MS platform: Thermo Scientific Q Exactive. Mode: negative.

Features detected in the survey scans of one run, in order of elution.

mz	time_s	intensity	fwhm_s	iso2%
476.258	155	5.2e5	4	-
301.218	155	4.8e5	5	-
505.229	155	4.6e5	3	-
355.213	156	1.5e6	17	-
325.129	156	1.4e6	13	-
229.072	156	1.1e6	21	-
313.094	156	8.2e5	12	-
215.129	156	6.2e5	5	-
427.162	156	5.9e5	11	-
265.108	156	5.7e5	7	-
485.203	156	5.6e5	7	-
256.164	156	5.5e5	4	-
297.171	156	1.7e6	15	-
371.135	156	1.4e6	8	-
471.223	156	1.4e6	12	-
427.233	156	1.3e6	12	-
457.209	156	1.3e6	13	-
163.076	156	1.2e6	9	-
337.166	156	8.8e5	13	-
400.205	156	8.2e5	9	-
179.038	156	8.0e5	23	-
351.145	156	7.2e5	8	-
388.207	156	7.1e5	8	-
403.161	156	6.7e5	14	-
357.119	156	6.6e5	9	-
85.029	156	6.5e5	9	-
529.302	156	6.2e5	7	-
211.061	156	6.1e5	9	-
251.129	156	4.7e5	2	-
281.140	156	1.7e6	12	-
417.177	156	1.6e6	13	-
388.990	156	1.4e6	4	-
399.166	156	1.4e6	13	-
359.136	156	1.4e6	10	-
443.193	156	1.4e6	13	-
487.255	156	1.4e6	11	-
373.224	156	1.2e6	13	-
485.239	156	1.1e6	12	-
333.229	156	1.0e6	6	-
295.155	156	9.9e5	12	-
461.276	156	8.7e5	9	-
417.603	156	7.4e5	2	-
543.281	156	5.2e5	7	-
459.296	156	4.7e5	2	-
311.187	157	1.1e6	11	-
309.135	157	9.4e5	12	-
301.093	157	9.0e5	26	-
441.176	157	8.1e5	12	-
344.180	157	7.1e5	13	-
145.050	157	6.3e5	8	-
237.077	157	6.0e5	8	-
397.151	157	5.9e5	9	-
445.199	157	1.0e6	3	-
260.122	157	6.5e5	3	-
430.217	157	6.4e5	8	-
374.155	157	5.8e5	4	-
453.249	157	4.6e5	3	-
420.232	157	5.4e5	5	-
383.136	157	5.4e5	5	-
325.239	157	4.2e5	2	-
229.181	158	1.6e6	6	-
345.228	158	1.4e6	9	-
383.172	158	1.3e6	14	-
125.097	158	8.1e5	9	-
435.224	158	8.1e5	8	-
137.097	158	6.2e5	8	-
307.265	158	4.9e5	3	-
125.061	158	1.5e6	9	-
403.270	158	1.3e6	8	-
135.045	158	1.0e6	8	-
223.098	158	6.6e5	8	-
193.087	158	5.8e5	8	-
298.138	158	5.3e5	6	-
281.103	158	1.5e6	8	-
73.029	158	1.0e6	15	-
131.071	158	8.0e5	7	-
488.247	159	1.6e6	5	-
489.270	159	1.1e6	9	-
478.226	159	8.5e5	4	-
286.138	159	6.3e5	5	-
473.203	159	6.2e5	4	-
201.113	159	1.5e6	9	-
215.165	159	1.4e6	6	-
303.109	159	1.4e6	12	-
311.114	159	1.2e6	13	-
153.056	159	1.0e6	13	-
477.271	159	9.6e5	8	-
149.061	159	9.2e5	7	-
373.046	159	7.1e5	5	-
97.030	159	5.8e5	8	-
290.133	159	5.7e5	5	-
342.164	159	5.6e5	3	-
231.124	159	4.9e5	7	-
237.113	159	4.9e5	4	-
395.244	159	4.8e5	4	-
130.087	159	4.2e5	3	-
402.186	159	4.2e5	5	-
355.141	159	1.6e6	12	-
145.087	159	1.6e6	8	-
153.092	159	1.3e6	9	-
473.275	159	1.3e6	8	-
491.250	159	1.1e6	7	-
235.098	159	9.0e5	4	-
209.082	159	6.6e5	7	-
271.626	159	5.5e5	6	-
251.129	159	3.9e5	2	-
129.092	159	1.4e6	7	-
447.224	159	1.3e6	10	-
491.359	159	7.8e5	5	-
244.127	159	7.8e5	7	-
272.159	159	4.6e5	4	-
267.124	160	1.7e6	9	-
151.076	160	1.1e6	8	-
197.118	160	8.8e5	10	-
109.066	160	5.7e5	8	-
254.112	160	4.7e5	5	-
185.046	160	1.2e6	9	-
181.087	160	6.7e5	8	-
113.024	160	6.6e5	7	-
304.149	160	4.9e5	6	-
183.066	160	1.3e6	8	-
111.045	160	1.3e6	10	-
461.250	160	1.1e6	5	-
195.066	160	1.1e6	6	-
346.196	160	7.4e5	6	-
209.118	160	7.4e5	7	-
374.128	160	4.8e5	3	-
344.144	160	4.3e5	5	-
360.211	160	4.2e5	3	-
303.182	161	1.6e6	6	-
375.203	161	1.5e6	8	-
363.166	161	1.5e6	10	-
347.208	161	1.4e6	8	-
167.071	161	1.1e6	9	-
349.151	161	1.0e6	3	-
361.224	161	9.2e5	9	-
389.147	161	8.1e5	6	-
333.192	161	7.9e5	7	-
300.154	161	7.4e5	8	-
432.233	161	6.5e5	8	-
111.082	161	5.6e5	5	-
378.141	161	4.8e5	2	-
459.189	161	4.7e5	3	-
142.917	161	4.4e5	3	-
361.151	161	1.6e6	7	-
479.374	161	1.6e6	4	-
139.076	161	1.4e6	8	-
199.061	161	1.2e6	9	-
391.162	161	1.1e6	6	-
419.193	161	9.8e5	12	-
331.213	161	9.5e5	9	-
359.245	161	7.4e5	11	-
123.082	161	7.1e5	6	-
333.207	161	6.8e5	4	-
173.082	161	5.2e5	6	-
287.223	161	5.0e5	5	-
145.014	161	4.3e5	4	-
141.092	161	9.8e5	5	-
141.056	161	7.6e5	13	-
401.146	161	6.1e5	8	-
445.209	162	1.4e6	14	-
183.103	162	9.2e5	10	-
885.550	162	5.5e5	3	-
289.166	162	1.6e6	6	-
195.103	162	1.3e6	8	-
203.093	162	1.1e6	6	-
187.061	162	1.1e6	11	-
139.040	162	9.1e5	8	-
345.119	162	7.0e5	8	-
857.519	162	5.9e5	2	-
314.169	162	5.6e5	4	-
449.203	162	4.5e5	1	-
318.128	162	4.1e5	1	-
334.115	162	3.9e5	2	-
171.066	162	1.5e6	6	-
377.183	162	1.3e6	6	-
137.061	162	1.2e6	10	-
245.140	162	9.4e5	8	-
417.251	162	9.3e5	6	-
299.027	162	8.2e5	3	-
316.086	162	6.7e5	2	-
433.245	162	6.3e5	6	-
305.125	162	5.8e5	4	-
187.134	162	4.3e5	5	-
127.040	162	1.6e6	11	-
127.077	162	1.1e6	6	-
307.140	162	9.1e5	3	-
151.040	162	7.0e5	8	-
317.197	162	6.5e5	9	-
95.050	162	6.4e5	7	-
217.072	163	1.6e6	4	-
247.119	163	9.2e5	5	-
275.150	163	6.9e5	6	-
146.025	163	6.6e5	2	-
143.071	163	1.6e6	48	-
261.135	163	1.3e6	6	-
263.070	163	7.6e5	3	-
155.108	163	7.4e5	9	-
439.284	163	7.2e5	2	-
291.145	163	5.1e5	3	-
